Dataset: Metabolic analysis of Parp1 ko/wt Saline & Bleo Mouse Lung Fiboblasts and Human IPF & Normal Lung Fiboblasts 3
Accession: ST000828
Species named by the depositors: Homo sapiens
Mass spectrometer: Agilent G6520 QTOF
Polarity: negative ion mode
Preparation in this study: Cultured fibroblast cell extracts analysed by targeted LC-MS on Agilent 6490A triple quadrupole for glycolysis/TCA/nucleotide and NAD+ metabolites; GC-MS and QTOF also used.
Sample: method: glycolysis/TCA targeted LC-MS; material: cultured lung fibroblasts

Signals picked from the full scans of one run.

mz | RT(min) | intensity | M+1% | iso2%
151.053 | 30.49 | 9.0e2 | - | -
199.169 | 30.49 | 6.6e2 | - | -
209.933 | 30.49 | 5.5e2 | - | -
171.102 | 30.51 | 1.1e3 | - | -
195.903 | 30.51 | 1.1e3 | - | -
293.179 | 30.51 | 9.5e2 | - | -
711.477 | 30.53 | 5.9e2 | - | -
387.015 | 30.53 | 4.9e2 | - | -
709.942 | 30.54 | 6.8e2 | - | -
277.049 | 30.54 | 5.5e2 | - | -
330.915 | 30.54 | 4.9e2 | - | -
724.104 | 30.56 | 5.5e2 | - | -
297.150 | 30.58 | 7.8e2 | - | -
312.167 | 30.58 | 6.4e2 | - | -
270.938 | 30.58 | 5.6e2 | - | -
469.938 | 30.58 | 5.3e2 | - | -
345.084 | 30.59 | 9.5e2 | - | -
305.016 | 30.59 | 9.2e2 | - | -
176.986 | 30.59 | 8.4e2 | - | -
183.004 | 30.59 | 7.5e2 | - | -
152.932 | 30.59 | 7.3e2 | - | -
211.062 | 30.59 | 7.2e2 | - | -
242.221 | 30.59 | 5.9e2 | - | -
608.604 | 30.59 | 5.7e2 | - | -
192.952 | 30.59 | 4.9e2 | - | -
209.065 | 30.61 | 8.4e2 | - | -
305.246 | 30.61 | 7.3e2 | - | -
329.090 | 30.61 | 7.2e2 | - | -
1177.237 | 30.61 | 6.2e2 | - | -
158.082 | 30.61 | 5.8e2 | - | -
211.067 | 30.63 | 7.4e2 | - | -
151.050 | 30.64 | 9.7e2 | - | -
177.041 | 30.64 | 8.4e2 | - | -
250.036 | 30.64 | 7.4e2 | - | -
113.020 | 30.64 | 6.3e2 | - | -
152.929 | 30.64 | 5.7e2 | - | -
969.004 | 30.66 | 6.2e2 | - | -
269.245 | 30.68 | 8.4e2 | - | -
999.018 | 30.68 | 7.6e2 | - | -
271.084 | 30.69 | 7.8e2 | - | -
435.087 | 30.71 | 7.1e2 | - | -
265.146 | 30.72 | 1.0e3 | - | -
242.175 | 30.72 | 6.6e2 | - | -
723.481 | 30.72 | 5.2e2 | - | -
1010.032 | 30.72 | 5.0e2 | - | -
351.219 | 30.74 | 6.4e2 | - | -
380.991 | 30.74 | 4.9e2 | - | -
199.172 | 30.76 | 6.5e2 | - | -
223.018 | 30.77 | 8.2e2 | - | -
724.987 | 30.77 | 6.0e2 | - | -
608.104 | 30.77 | 5.9e2 | - | -
725.505 | 30.79 | 8.6e2 | - | -
209.069 | 30.81 | 9.5e2 | - | -
249.974 | 30.81 | 6.3e2 | - | -
325.019 | 30.82 | 8.2e2 | - | -
297.152 | 30.82 | 7.2e2 | - | -
195.031 | 30.84 | 7.6e2 | - | -
192.957 | 30.84 | 6.3e2 | - | -
347.009 | 30.86 | 8.8e2 | - | -
897.013 | 30.86 | 7.3e2 | - | -
724.485 | 30.87 | 1.1e3 | - | -
796.022 | 30.87 | 1.1e3 | - | -
271.087 | 30.87 | 1.0e3 | - | -
305.021 | 30.87 | 9.8e2 | - | -
305.250 | 30.87 | 9.6e2 | - | -
715.975 | 30.87 | 9.2e2 | - | -
130.087 | 30.87 | 7.7e2 | - | -
828.991 | 30.87 | 7.2e2 | - | -
225.080 | 30.87 | 6.8e2 | - | -
113.022 | 30.87 | 6.4e2 | - | -
387.015 | 30.87 | 6.4e2 | - | -
1010.021 | 30.87 | 5.7e2 | - | -
481.963 | 30.87 | 5.5e2 | - | -
968.999 | 30.87 | 5.5e2 | - | -
726.506 | 30.87 | 5.3e2 | - | -
989.009 | 30.87 | 4.9e2 | - | -
330.914 | 30.89 | 6.1e2 | - | -
195.811 | 30.89 | 5.5e2 | - | -
723.981 | 30.89 | 5.5e2 | - | -
286.914 | 30.97 | 8.0e2 | - | -
183.004 | 30.97 | 7.7e2 | - | -
211.064 | 30.97 | 7.2e2 | - | -
994.025 | 30.97 | 6.6e2 | - | -
152.930 | 30.97 | 5.6e2 | - | -
322.968 | 30.97 | 5.0e2 | - | -
1177.244 | 30.97 | 5.0e2 | - | -
197.806 | 30.99 | 8.0e2 | - | -
796.012 | 30.99 | 6.3e2 | - | -
116.073 | 30.99 | 6.1e2 | - | -
325.181 | 30.99 | 5.7e2 | - | -
1036.052 | 30.99 | 5.6e2 | - | -
174.058 | 30.99 | 5.4e2 | - | -
978.974 | 31.01 | 9.8e2 | - | -
177.038 | 31.01 | 9.4e2 | - | -
199.171 | 31.01 | 7.6e2 | - | -
357.927 | 31.01 | 6.0e2 | - | -
707.997 | 31.01 | 5.1e2 | - | -
151.055 | 31.02 | 9.1e2 | - | -
225.077 | 31.02 | 7.9e2 | - | -
712.481 | 31.02 | 6.8e2 | - | -
138.018 | 31.02 | 5.7e2 | - | -
1006.986 | 31.02 | 5.1e2 | - | -
242.175 | 31.04 | 9.2e2 | - | -
258.923 | 31.04 | 7.4e2 | - | -
345.012 | 31.04 | 6.6e2 | - | -
121.035 | 31.06 | 1.1e3 | - | -
423.090 | 31.06 | 9.1e2 | - | -
177.042 | 31.06 | 8.1e2 | - | -
187.096 | 31.06 | 5.9e2 | - | -
115.039 | 31.06 | 5.4e2 | - | -
726.516 | 31.06 | 5.2e2 | - | -
116.969 | 31.07 | 1.0e3 | - | -
196.904 | 31.07 | 1.0e3 | - | -
262.061 | 31.07 | 7.5e2 | - | -
725.994 | 31.07 | 6.4e2 | - | -
503.965 | 31.09 | 6.3e2 | - | -
183.006 | 31.09 | 6.2e2 | - | -
223.022 | 31.11 | 1.0e3 | - | -
1046.004 | 31.11 | 1.0e3 | - | -
357.933 | 31.11 | 7.4e2 | - | -
297.150 | 31.11 | 6.3e2 | - | -
329.092 | 31.11 | 6.0e2 | - | -
984.991 | 31.12 | 5.4e2 | - | -
171.101 | 31.14 | 8.9e2 | - | -
174.954 | 31.14 | 8.8e2 | - | -
339.029 | 31.14 | 8.1e2 | - | -
272.879 | 31.14 | 6.9e2 | - | -
725.511 | 31.16 | 7.4e2 | - | -
357.928 | 31.17 | 7.9e2 | - | -
152.932 | 31.17 | 7.6e2 | - | -
195.029 | 31.17 | 7.6e2 | - | -
173.956 | 31.17 | 7.1e2 | - | -
599.098 | 31.17 | 5.9e2 | - | -
138.020 | 31.17 | 5.3e2 | - | -
710.963 | 31.17 | 5.1e2 | - | -
347.087 | 31.17 | 5.0e2 | - | -
232.927 | 31.19 | 1.1e3 | - | -
265.145 | 31.21 | 8.2e2 | - | -
1006.968 | 31.24 | 5.0e2 | - | -
388.127 | 31.26 | 5.0e2 | - | -
183.003 | 31.29 | 7.6e2 | - | -
197.807 | 31.29 | 6.9e2 | - | -
258.919 | 31.31 | 9.0e2 | - | -
339.029 | 31.31 | 8.0e2 | - | -
211.063 | 31.31 | 6.9e2 | - | -
469.943 | 31.31 | 6.3e2 | - | -
286.910 | 31.31 | 5.8e2 | - | -
884.006 | 31.32 | 8.8e2 | - | -
330.915 | 31.32 | 5.8e2 | - | -
279.232 | 31.32 | 5.5e2 | - | -
250.039 | 31.34 | 7.8e2 | - | -
196.901 | 31.34 | 6.7e2 | - | -
277.047 | 31.34 | 5.3e2 | - | -
199.170 | 31.35 | 9.3e2 | - | -
195.033 | 31.35 | 7.7e2 | - | -
192.910 | 31.35 | 5.0e2 | - | -
757.978 | 31.37 | 7.4e2 | - | -
725.988 | 31.37 | 6.9e2 | - | -
388.814 | 31.37 | 5.6e2 | - | -
435.085 | 31.40 | 8.0e2 | - | -
181.008 | 31.40 | 6.4e2 | - | -
449.100 | 31.40 | 5.7e2 | - | -
115.038 | 31.40 | 4.9e2 | - | -
177.038 | 31.42 | 9.4e2 | - | -
269.246 | 31.42 | 7.1e2 | - | -
173.959 | 31.42 | 5.1e2 | - | -
978.977 | 31.44 | 9.4e2 | - | -
272.885 | 31.44 | 6.8e2 | - | -
724.992 | 31.44 | 5.8e2 | - | -
713.492 | 31.44 | 5.7e2 | - | -
196.906 | 31.44 | 5.4e2 | - | -
185.153 | 31.45 | 5.4e2 | - | -
209.933 | 31.45 | 5.3e2 | - | -
262.062 | 31.49 | 8.7e2 | - | -
711.479 | 31.49 | 5.2e2 | - | -
738.498 | 31.49 | 4.9e2 | - | -
435.081 | 31.50 | 8.7e2 | - | -
199.167 | 31.50 | 8.4e2 | - | -
192.068 | 31.50 | 5.2e2 | - | -
303.229 | 31.54 | 6.2e2 | - | -
265.147 | 31.55 | 9.7e2 | - | -
113.020 | 31.55 | 7.0e2 | - | -
608.101 | 31.55 | 6.8e2 | - | -
305.020 | 31.57 | 9.0e2 | - | -
999.008 | 31.57 | 7.8e2 | - | -
858.978 | 31.57 | 5.7e2 | - | -
279.229 | 31.57 | 5.7e2 | - | -
982.386 | 31.57 | 5.5e2 | - | -
1078.114 | 31.57 | 5.3e2 | - | -
298.999 | 31.59 | 6.4e2 | - | -
271.085 | 31.60 | 1.1e3 | - | -
242.174 | 31.60 | 5.8e2 | - | -
325.015 | 31.62 | 9.8e2 | - | -
709.940 | 31.62 | 6.4e2 | - | -
187.094 | 31.62 | 5.5e2 | - | -
599.098 | 31.64 | 6.6e2 | - | -
255.822 | 31.64 | 5.2e2 | - | -
999.020 | 31.65 | 9.6e2 | - | -
417.070 | 31.65 | 8.7e2 | - | -
593.976 | 31.65 | 7.2e2 | - | -
286.909 | 31.65 | 6.6e2 | - | -
272.883 | 31.67 | 6.7e2 | - | -
603.958 | 31.69 | 1.0e3 | - | -
269.245 | 31.69 | 9.3e2 | - | -
305.014 | 31.69 | 8.6e2 | - | -
724.980 | 31.69 | 7.0e2 | - | -
330.916 | 31.69 | 6.9e2 | - | -
297.153 | 31.69 | 6.4e2 | - | -
449.102 | 31.69 | 5.9e2 | - | -
924.046 | 31.69 | 5.1e2 | - | -
197.808 | 31.70 | 5.8e2 | - | -
129.091 | 31.72 | 9.7e2 | - | -
345.083 | 31.72 | 9.3e2 | - | -
968.999 | 31.72 | 7.4e2 | - | -
209.934 | 31.72 | 5.1e2 | - | -
176.988 | 31.74 | 1.0e3 | - | -
92.927 | 31.74 | 6.4e2 | - | -
187.097 | 31.74 | 5.9e2 | - | -
194.056 | 31.74 | 5.0e2 | - | -
199.170 | 31.75 | 8.1e2 | - | -
116.072 | 31.75 | 5.5e2 | - | -
195.029 | 31.77 | 8.4e2 | - | -
130.085 | 31.77 | 6.6e2 | - | -
316.062 | 31.79 | 7.2e2 | - | -
174.954 | 31.79 | 5.8e2 | - | -
1006.974 | 31.79 | 5.3e2 | - | -
151.052 | 31.80 | 1.0e3 | - | -
293.178 | 31.80 | 8.3e2 | - | -
196.902 | 31.80 | 7.8e2 | - | -
387.016 | 31.80 | 6.6e2 | - | -
213.189 | 31.80 | 5.8e2 | - | -
1036.059 | 31.80 | 5.4e2 | - | -
1008.005 | 31.82 | 1.1e3 | - | -
1046.006 | 31.82 | 1.0e3 | - | -
150.933 | 31.82 | 1.0e3 | - | -
299.003 | 31.82 | 9.1e2 | - | -
357.930 | 31.82 | 8.5e2 | - | -
250.039 | 31.82 | 8.2e2 | - | -
258.918 | 31.82 | 8.1e2 | - | -
347.008 | 31.82 | 7.1e2 | - | -
242.177 | 31.82 | 7.0e2 | - | -
1080.010 | 31.82 | 6.5e2 | - | -
840.008 | 31.82 | 6.3e2 | - | -
303.231 | 31.82 | 6.2e2 | - | -
209.066 | 31.84 | 9.7e2 | - | -
152.931 | 31.84 | 7.2e2 | - | -
286.909 | 31.84 | 6.4e2 | - | -
277.048 | 31.84 | 5.0e2 | - | -
725.510 | 31.85 | 8.8e2 | - | -
173.958 | 31.87 | 5.1e2 | - | -
250.979 | 31.87 | 5.1e2 | - | -
724.484 | 31.89 | 8.8e2 | - | -
249.974 | 31.89 | 6.4e2 | - | -
345.088 | 31.90 | 8.9e2 | - | -
112.985 | 31.90 | 8.9e2 | - | -
271.156 | 31.90 | 6.3e2 | - | -
325.015 | 31.92 | 8.2e2 | - | -
242.173 | 31.92 | 5.3e2 | - | -
195.033 | 31.93 | 8.0e2 | - | -
593.979 | 31.93 | 6.7e2 | - | -
725.994 | 31.95 | 7.7e2 | - | -
339.029 | 31.95 | 7.0e2 | - | -
435.080 | 31.95 | 6.2e2 | - | -
225.077 | 31.95 | 6.1e2 | - | -
242.217 | 31.95 | 5.4e2 | - | -
909.052 | 31.95 | 4.9e2 | - | -
129.091 | 31.97 | 1.1e3 | - | -
897.018 | 31.97 | 9.2e2 | - | -
183.005 | 31.97 | 8.7e2 | - | -
297.150 | 31.98 | 6.1e2 | - | -
286.912 | 32.00 | 6.3e2 | - | -
312.904 | 32.03 | 6.3e2 | - | -
305.246 | 32.05 | 7.8e2 | - | -
271.082 | 32.05 | 6.8e2 | - | -
435.086 | 32.05 | 6.6e2 | - | -
437.103 | 32.05 | 6.4e2 | - | -
286.102 | 32.05 | 6.3e2 | - | -
345.085 | 32.07 | 9.0e2 | - | -
152.934 | 32.07 | 8.9e2 | - | -
1006.971 | 32.07 | 6.1e2 | - | -
1005.012 | 32.07 | 5.2e2 | - | -
185.153 | 32.07 | 5.2e2 | - | -
796.019 | 32.08 | 9.3e2 | - | -
150.931 | 32.08 | 9.3e2 | - | -
176.991 | 32.08 | 8.4e2 | - | -
174.990 | 32.08 | 8.4e2 | - | -
113.021 | 32.08 | 6.4e2 | - | -
968.985 | 32.08 | 5.5e2 | - | -
711.969 | 32.08 | 5.4e2 | - | -
138.018 | 32.08 | 5.2e2 | - | -
935.965 | 32.08 | 5.2e2 | - | -
211.064 | 32.10 | 7.6e2 | - | -
262.061 | 32.10 | 6.4e2 | - | -
884.009 | 32.13 | 6.1e2 | - | -
599.098 | 32.13 | 5.0e2 | - | -
272.881 | 32.15 | 7.9e2 | - | -
435.079 | 32.15 | 5.5e2 | - | -
481.962 | 32.15 | 5.4e2 | - | -
197.806 | 32.17 | 6.9e2 | - | -
299.000 | 32.20 | 8.8e2 | - | -
269.246 | 32.20 | 7.7e2 | - | -
115.040 | 32.20 | 5.6e2 | - | -
270.938 | 32.20 | 5.5e2 | - | -
325.016 | 32.22 | 9.9e2 | - | -
723.486 | 32.23 | 7.7e2 | - | -
174.954 | 32.23 | 7.5e2 | - | -
209.931 | 32.23 | 5.6e2 | - | -
897.020 | 32.25 | 8.3e2 | - | -
232.926 | 32.25 | 8.0e2 | - | -
828.988 | 32.25 | 7.0e2 | - | -
196.905 | 32.25 | 6.8e2 | - | -
286.912 | 32.25 | 5.7e2 | - | -
154.998 | 32.25 | 5.6e2 | - | -
192.912 | 32.25 | 5.3e2 | - | -
999.010 | 32.27 | 7.8e2 | - | -
142.018 | 32.27 | 6.1e2 | - | -
223.018 | 32.28 | 1.1e3 | - | -
796.022 | 32.28 | 9.3e2 | - | -
262.061 | 32.28 | 7.8e2 | - | -
329.092 | 32.28 | 7.6e2 | - | -
288.906 | 32.28 | 5.8e2 | - | -
271.154 | 32.28 | 5.2e2 | - | -
712.983 | 32.28 | 5.1e2 | - | -
325.183 | 32.28 | 5.1e2 | - | -
347.083 | 32.28 | 5.0e2 | - | -
423.091 | 32.30 | 1.0e3 | - | -
225.076 | 32.30 | 7.1e2 | - | -
435.084 | 32.30 | 6.7e2 | - | -
209.066 | 32.32 | 7.8e2 | - | -
151.049 | 32.32 | 6.2e2 | - | -
249.157 | 32.32 | 5.1e2 | - | -
487.297 | 32.32 | 5.0e2 | - | -
176.987 | 32.33 | 9.8e2 | - | -
982.304 | 32.33 | 5.4e2 | - | -
1062.017 | 32.35 | 1.0e3 | - | -
272.885 | 32.35 | 8.6e2 | - | -
151.056 | 32.35 | 7.9e2 | - | -
293.178 | 32.35 | 7.2e2 | - | -
935.960 | 32.35 | 6.1e2 | - | -
725.501 | 32.37 | 8.4e2 | - | -
297.148 | 32.37 | 5.2e2 | - | -
242.215 | 32.37 | 5.1e2 | - | -
195.032 | 32.38 | 9.0e2 | - | -
330.914 | 32.40 | 6.0e2 | - | -
286.097 | 32.40 | 5.7e2 | - | -
305.020 | 32.42 | 8.7e2 | - | -
176.989 | 32.42 | 8.4e2 | - | -
298.998 | 32.42 | 7.5e2 | - | -
968.990 | 32.42 | 5.6e2 | - | -
195.808 | 32.42 | 5.3e2 | - | -
959.256 | 32.42 | 4.8e2 | - | -
277.048 | 32.43 | 5.2e2 | - | -
192.067 | 32.43 | 5.1e2 | - | -
199.168 | 32.45 | 8.2e2 | - | -
173.956 | 32.45 | 5.4e2 | - | -
183.002 | 32.47 | 9.5e2 | - | -
725.510 | 32.47 | 8.2e2 | 62 | -
269.243 | 32.47 | 7.3e2 | - | -
984.978 | 32.47 | 5.2e2 | - | -
152.931 | 32.48 | 8.8e2 | - | -
599.096 | 32.48 | 7.0e2 | - | -
999.022 | 32.48 | 6.1e2 | - | -
711.973 | 32.48 | 5.8e2 | - | -
347.087 | 32.48 | 5.4e2 | - | -
737.495 | 32.48 | 5.0e2 | - | -
388.132 | 32.50 | 5.2e2 | - | -
211.062 | 32.51 | 7.9e2 | - | -
195.036 | 32.51 | 7.7e2 | - | -
135.039 | 32.51 | 5.6e2 | - | -
197.804 | 32.53 | 5.7e2 | - | -
279.231 | 32.53 | 5.6e2 | - | -
286.910 | 32.53 | 5.4e2 | - | -
113.022 | 32.55 | 5.8e2 | - | -
437.104 | 32.55 | 5.6e2 | - | -
138.889 | 32.55 | 5.0e2 | - | -
192.958 | 32.56 | 4.9e2 | - | -
150.933 | 32.58 | 9.3e2 | - | -
174.989 | 32.61 | 7.5e2 | - | -
840.007 | 32.61 | 5.2e2 | - | -
269.245 | 32.63 | 1.0e3 | - | -
185.151 | 32.63 | 5.9e2 | - | -
969.001 | 32.63 | 5.4e2 | - | -
197.058 | 32.63 | 5.1e2 | - | -
330.915 | 32.65 | 6.6e2 | - | -
151.053 | 32.66 | 1.1e3 | - | -
121.034 | 32.66 | 9.9e2 | - | -
242.175 | 32.66 | 8.0e2 | - | -
258.920 | 32.66 | 7.3e2 | - | -
262.061 | 32.66 | 6.7e2 | - | -
305.246 | 32.66 | 6.5e2 | - | -
960.989 | 32.66 | 5.8e2 | - | -
249.971 | 32.66 | 5.2e2 | - | -
1092.139 | 32.66 | 5.0e2 | - | -
724.496 | 32.68 | 5.5e2 | - | -
116.072 | 32.68 | 5.5e2 | - | -
962.997 | 32.68 | 5.3e2 | - | -
223.020 | 32.70 | 7.8e2 | - | -
299.005 | 32.70 | 6.3e2 | - | -
608.102 | 32.70 | 6.1e2 | - | -
272.880 | 32.70 | 5.5e2 | - | -
